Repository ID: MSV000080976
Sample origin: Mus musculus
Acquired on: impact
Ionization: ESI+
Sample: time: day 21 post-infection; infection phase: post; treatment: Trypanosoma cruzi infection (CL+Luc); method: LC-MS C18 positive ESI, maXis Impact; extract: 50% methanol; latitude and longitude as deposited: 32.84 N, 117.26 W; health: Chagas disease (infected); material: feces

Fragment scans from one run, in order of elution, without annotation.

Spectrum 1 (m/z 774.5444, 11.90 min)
picco 175.1374 int. 49, picco 424.2755 int. 47, picco 438.2939 int. 67, picco 447.2968 int. 51, picco 453.2997 int. 64
picco 467.3122 int. 55, picco 496.3325 int. 44, picco 511.3380 int. 54, picco 540.3607 int. 47, picco 725.4987 int. 142
picco 725.8353 int. 167, picco 726.1691 int. 85, picco 726.5006 int. 48, picco 774.5338 int. 1000

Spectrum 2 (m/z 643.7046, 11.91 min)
picco 117.0982 int. 569, picco 395.2553 int. 529, picco 409.2708 int. 481, picco 410.2662 int. 498, picco 424.2771 int. 485
picco 431.2835 int. 537, picco 438.7926 int. 500, picco 460.3088 int. 569, picco 461.3020 int. 438, picco 504.3307 int. 525
picco 621.4253 int. 412, picco 640.4166 int. 1000, picco 640.9175 int. 519, picco 641.4323 int. 461

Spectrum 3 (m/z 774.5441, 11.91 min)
picco 117.0977 int. 55, picco 409.2689 int. 45, picco 424.2767 int. 51, picco 447.2958 int. 44, picco 453.2949 int. 47
picco 467.3149 int. 61, picco 482.3155 int. 38, picco 496.3351 int. 48, picco 540.3574 int. 47, picco 725.4992 int. 91
picco 725.8373 int. 135, picco 726.1716 int. 89, picco 737.5038 int. 48, picco 774.5348 int. 1000

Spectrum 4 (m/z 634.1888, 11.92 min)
picco 158.9673 int. 44, picco 226.9558 int. 80, picco 438.2869 int. 36, picco 446.2943 int. 34, picco 467.3169 int. 36
picco 467.8184 int. 29, picco 482.3145 int. 31, picco 489.3190 int. 46, picco 490.8209 int. 39, picco 554.3759 int. 31
picco 576.3953 int. 36, picco 630.9207 int. 31, picco 631.4019 int. 46, picco 634.1804 int. 1000

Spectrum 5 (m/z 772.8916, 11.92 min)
picco 117.0968 int. 511, picco 175.1381 int. 441, picco 186.1297 int. 305, picco 419.2655 int. 321, picco 447.3018 int. 330
picco 453.2989 int. 513, picco 467.3154 int. 385, picco 482.3198 int. 453, picco 511.3412 int. 334, picco 621.4215 int. 381
picco 725.5001 int. 1000, picco 725.8328 int. 989, picco 726.1705 int. 917, picco 767.5087 int. 373

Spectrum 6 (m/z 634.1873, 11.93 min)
picco 87.0486 int. 572, picco 90.9849 int. 442, picco 99.0869 int. 542, picco 226.9582 int. 1000, picco 409.2719 int. 433
picco 424.2726 int. 417, picco 431.2800 int. 506, picco 460.3028 int. 506, picco 467.3121 int. 439, picco 482.8194 int. 469
picco 489.3188 int. 497, picco 511.3350 int. 408, picco 525.8545 int. 405, picco 631.4120 int. 528

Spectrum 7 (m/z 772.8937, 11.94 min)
picco 117.0960 int. 529, picco 424.2755 int. 741, picco 447.2956 int. 403, picco 453.2955 int. 421, picco 467.3105 int. 490
picco 482.3168 int. 404, picco 679.4611 int. 459, picco 709.4742 int. 372, picco 725.4982 int. 892, picco 725.8353 int. 1000
picco 726.1708 int. 632, picco 726.5063 int. 467, picco 737.4995 int. 528, picco 767.5145 int. 466

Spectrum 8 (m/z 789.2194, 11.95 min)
picco 99.0854 int. 40, picco 117.0962 int. 69, picco 380.2500 int. 46, picco 388.2435 int. 37, picco 417.2656 int. 38
picco 446.2816 int. 41, picco 447.2965 int. 42, picco 475.3115 int. 36, picco 504.3254 int. 41, picco 621.4164 int. 37
picco 725.4996 int. 38, picco 725.8314 int. 41, picco 726.1643 int. 40, picco 789.2094 int. 1000

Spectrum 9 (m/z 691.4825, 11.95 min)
picco 87.0500 int. 314, picco 117.0960 int. 586, picco 133.0921 int. 330, picco 175.1356 int. 398, picco 410.2607 int. 300
picco 468.2977 int. 486, picco 504.3301 int. 310, picco 519.3368 int. 336, picco 562.3760 int. 300, picco 679.4568 int. 304
picco 688.9642 int. 460, picco 689.2087 int. 1000, picco 689.4561 int. 700, picco 689.7128 int. 376

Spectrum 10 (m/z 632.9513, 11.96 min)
picco 117.0965 int. 787, picco 133.0904 int. 573, picco 158.9662 int. 651, picco 226.9554 int. 950, picco 395.2514 int. 598
picco 402.2642 int. 762, picco 438.2892 int. 708, picco 453.2942 int. 787, picco 496.3325 int. 808, picco 518.3451 int. 623
picco 533.3426 int. 580, picco 562.3647 int. 694, picco 569.3782 int. 751, picco 631.4004 int. 1000

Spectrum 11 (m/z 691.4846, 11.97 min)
picco 108.0941 int. 525, picco 157.1278 int. 500, picco 175.1383 int. 470, picco 233.1818 int. 495, picco 403.2493 int. 452
picco 409.2682 int. 504, picco 446.2845 int. 658, picco 475.3009 int. 542, picco 505.3268 int. 440, picco 570.3580 int. 514
picco 584.3891 int. 603, picco 688.9536 int. 924, picco 689.2068 int. 1000, picco 689.4509 int. 842

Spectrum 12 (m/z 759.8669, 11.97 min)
picco 117.0958 int. 596, picco 402.2636 int. 608, picco 409.2722 int. 596, picco 438.2911 int. 730, picco 447.2941 int. 748
picco 460.3040 int. 664, picco 467.3129 int. 1000, picco 489.3215 int. 907, picco 489.8234 int. 606, picco 496.3296 int. 639
picco 679.4566 int. 697, picco 723.4836 int. 648, picco 740.1743 int. 605, picco 740.5040 int. 563

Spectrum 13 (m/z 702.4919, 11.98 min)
picco 115.0810 int. 514, picco 117.0967 int. 1000, picco 175.1384 int. 913, picco 226.9559 int. 858, picco 468.3043 int. 617
picco 469.2910 int. 502, picco 475.3047 int. 665, picco 540.3558 int. 630, picco 563.3721 int. 514, picco 681.9609 int. 656
picco 682.2056 int. 810, picco 698.9465 int. 598, picco 699.4553 int. 643, picco 699.9660 int. 607

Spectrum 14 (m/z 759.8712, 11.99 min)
picco 389.2531 int. 642, picco 402.2607 int. 721, picco 409.2693 int. 708, picco 431.2841 int. 768, picco 433.2809 int. 654
picco 438.2917 int. 900, picco 460.3024 int. 1000, picco 467.3105 int. 891, picco 489.8307 int. 657, picco 518.3459 int. 928
picco 525.3489 int. 657, picco 547.3647 int. 767, picco 563.3766 int. 630, picco 737.4980 int. 647

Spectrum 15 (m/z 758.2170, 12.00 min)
picco 117.0970 int. 909, picco 175.1386 int. 750, picco 402.2633 int. 827, picco 431.2821 int. 764, picco 438.2875 int. 763
picco 447.2975 int. 863, picco 460.3050 int. 1000, picco 467.3112 int. 671, picco 489.3249 int. 662, picco 491.3215 int. 648
picco 496.3333 int. 629, picco 518.3442 int. 710, picco 547.3642 int. 571, picco 723.4858 int. 557

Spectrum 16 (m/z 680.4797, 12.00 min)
picco 117.0981 int. 261, picco 468.3019 int. 316, picco 526.3455 int. 278, picco 569.8773 int. 284, picco 628.4139 int. 273
picco 676.9648 int. 366, picco 677.2072 int. 455, picco 677.4136 int. 995, picco 677.4608 int. 963, picco 677.7165 int. 333
picco 677.9544 int. 944, picco 678.2050 int. 1000, picco 678.4505 int. 729, picco 678.7126 int. 632

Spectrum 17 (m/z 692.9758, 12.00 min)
picco 99.0853 int. 65, picco 117.0976 int. 65, picco 438.2883 int. 54, picco 446.2886 int. 76, picco 447.2973 int. 54
picco 453.2969 int. 57, picco 482.3142 int. 60, picco 504.3236 int. 59, picco 525.3456 int. 54, picco 563.3640 int. 49
picco 583.4024 int. 52, picco 689.4606 int. 52, picco 691.4685 int. 56, picco 692.9661 int. 1000

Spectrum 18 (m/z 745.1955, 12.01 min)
picco 389.2569 int. 62, picco 409.2728 int. 65, picco 438.2933 int. 106, picco 447.2981 int. 71, picco 467.3147 int. 109
picco 496.3359 int. 87, picco 621.4201 int. 71, picco 679.4672 int. 63, picco 725.5031 int. 306, picco 725.8355 int. 309
picco 726.1703 int. 193, picco 726.5077 int. 117, picco 737.5038 int. 80, picco 745.1844 int. 1000

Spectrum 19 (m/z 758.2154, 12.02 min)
picco 117.0959 int. 810, picco 157.1274 int. 740, picco 175.1385 int. 872, picco 389.2565 int. 633, picco 431.2815 int. 881
picco 438.2938 int. 682, picco 467.3148 int. 1000, picco 496.3336 int. 761, picco 505.3399 int. 697, picco 518.3486 int. 752
picco 525.3572 int. 634, picco 621.4207 int. 759, picco 723.4954 int. 630, picco 737.5051 int. 676

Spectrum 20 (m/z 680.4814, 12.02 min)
picco 117.0979 int. 407, picco 133.0912 int. 304, picco 417.2719 int. 319, picco 468.3077 int. 289, picco 490.3110 int. 305
picco 504.3312 int. 289, picco 676.9657 int. 436, picco 677.2188 int. 816, picco 677.4183 int. 853, picco 677.4615 int. 779
picco 677.7135 int. 382, picco 677.9598 int. 619, picco 678.2079 int. 1000, picco 678.4531 int. 881

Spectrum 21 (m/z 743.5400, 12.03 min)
picco 117.0973 int. 419, picco 409.2723 int. 359, picco 438.2940 int. 348, picco 447.2961 int. 326, picco 467.3129 int. 375
picco 496.3370 int. 365, picco 525.3549 int. 425, picco 725.5015 int. 1000, picco 725.8329 int. 711, picco 737.5059 int. 330
picco 740.1767 int. 639, picco 740.5115 int. 930, picco 740.8500 int. 770, picco 741.1838 int. 331

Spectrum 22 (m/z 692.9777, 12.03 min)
picco 99.0863 int. 71, picco 117.0977 int. 83, picco 175.1376 int. 48, picco 177.1174 int. 53, picco 410.2617 int. 55
picco 490.3202 int. 46, picco 511.8328 int. 46, picco 554.3692 int. 46, picco 563.3666 int. 47, picco 584.8887 int. 47
picco 621.4178 int. 58, picco 681.4595 int. 46, picco 691.4693 int. 51, picco 692.9688 int. 1000

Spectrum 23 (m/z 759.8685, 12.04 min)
picco 117.0968 int. 53, picco 409.2712 int. 45, picco 431.2832 int. 48, picco 438.2908 int. 70, picco 460.3043 int. 52
picco 467.3131 int. 56, picco 489.3249 int. 58, picco 496.3358 int. 42, picco 518.3417 int. 42, picco 525.3535 int. 45
picco 621.4192 int. 37, picco 679.4666 int. 42, picco 737.5010 int. 51, picco 759.8583 int. 1000

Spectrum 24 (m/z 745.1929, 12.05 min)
picco 117.0975 int. 71, picco 380.2502 int. 87, picco 409.2727 int. 91, picco 438.2918 int. 114, picco 447.2957 int. 97
picco 467.3127 int. 122, picco 496.3311 int. 92, picco 554.3759 int. 66, picco 679.4607 int. 88, picco 725.4995 int. 128
picco 725.8341 int. 150, picco 726.1704 int. 82, picco 737.5055 int. 89, picco 745.1830 int. 1000

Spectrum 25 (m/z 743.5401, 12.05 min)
picco 380.2512 int. 522, picco 409.2714 int. 651, picco 438.2913 int. 682, picco 447.2950 int. 591, picco 467.3126 int. 668
picco 496.3339 int. 639, picco 505.3372 int. 567, picco 525.3546 int. 522, picco 679.4630 int. 579, picco 725.5010 int. 859
picco 725.8388 int. 764, picco 737.5026 int. 651, picco 740.5059 int. 1000, picco 740.8474 int. 519

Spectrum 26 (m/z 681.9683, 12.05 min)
picco 133.0923 int. 60, picco 439.2804 int. 73, picco 461.2987 int. 64, picco 468.3004 int. 71, picco 475.3100 int. 92
picco 482.3102 int. 66, picco 519.3384 int. 58, picco 533.3417 int. 75, picco 540.3614 int. 74, picco 548.3545 int. 74
picco 562.3742 int. 69, picco 621.4100 int. 58, picco 679.4588 int. 74, picco 681.9594 int. 1000

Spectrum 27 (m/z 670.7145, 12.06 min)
picco 151.0893 int. 285, picco 352.2192 int. 265, picco 409.2726 int. 265, picco 439.2847 int. 322, picco 475.3138 int. 314
picco 504.3283 int. 387, picco 526.3494 int. 330, picco 533.3531 int. 333, picco 655.9348 int. 359, picco 656.1918 int. 276
picco 656.4438 int. 293, picco 667.2046 int. 844, picco 667.4454 int. 1000, picco 667.7006 int. 581

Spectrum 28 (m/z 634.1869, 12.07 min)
picco 226.9561 int. 47, picco 380.2547 int. 39, picco 409.2699 int. 34, picco 438.2912 int. 40, picco 461.2975 int. 33
picco 467.3130 int. 32, picco 496.3300 int. 35, picco 496.8316 int. 38, picco 525.3528 int. 41, picco 548.3562 int. 32
picco 554.3723 int. 33, picco 577.3798 int. 38, picco 621.4138 int. 30, picco 634.1785 int. 1000

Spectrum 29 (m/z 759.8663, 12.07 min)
picco 117.0976 int. 37, picco 389.2561 int. 37, picco 402.2624 int. 45, picco 409.2710 int. 49, picco 431.2856 int. 40
picco 438.2879 int. 44, picco 460.3018 int. 61, picco 467.3112 int. 47, picco 489.3244 int. 50, picco 518.3472 int. 49
picco 525.3556 int. 43, picco 679.4623 int. 38, picco 737.5031 int. 38, picco 759.8564 int. 1000

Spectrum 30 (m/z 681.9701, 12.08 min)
picco 117.0973 int. 665, picco 133.0917 int. 695, picco 151.0912 int. 477, picco 381.2389 int. 483, picco 417.2654 int. 633
picco 425.2666 int. 521, picco 475.3117 int. 503, picco 482.3153 int. 489, picco 490.3167 int. 515, picco 555.3624 int. 580
picco 628.4010 int. 479, picco 649.4287 int. 509, picco 678.4580 int. 499, picco 679.4579 int. 1000
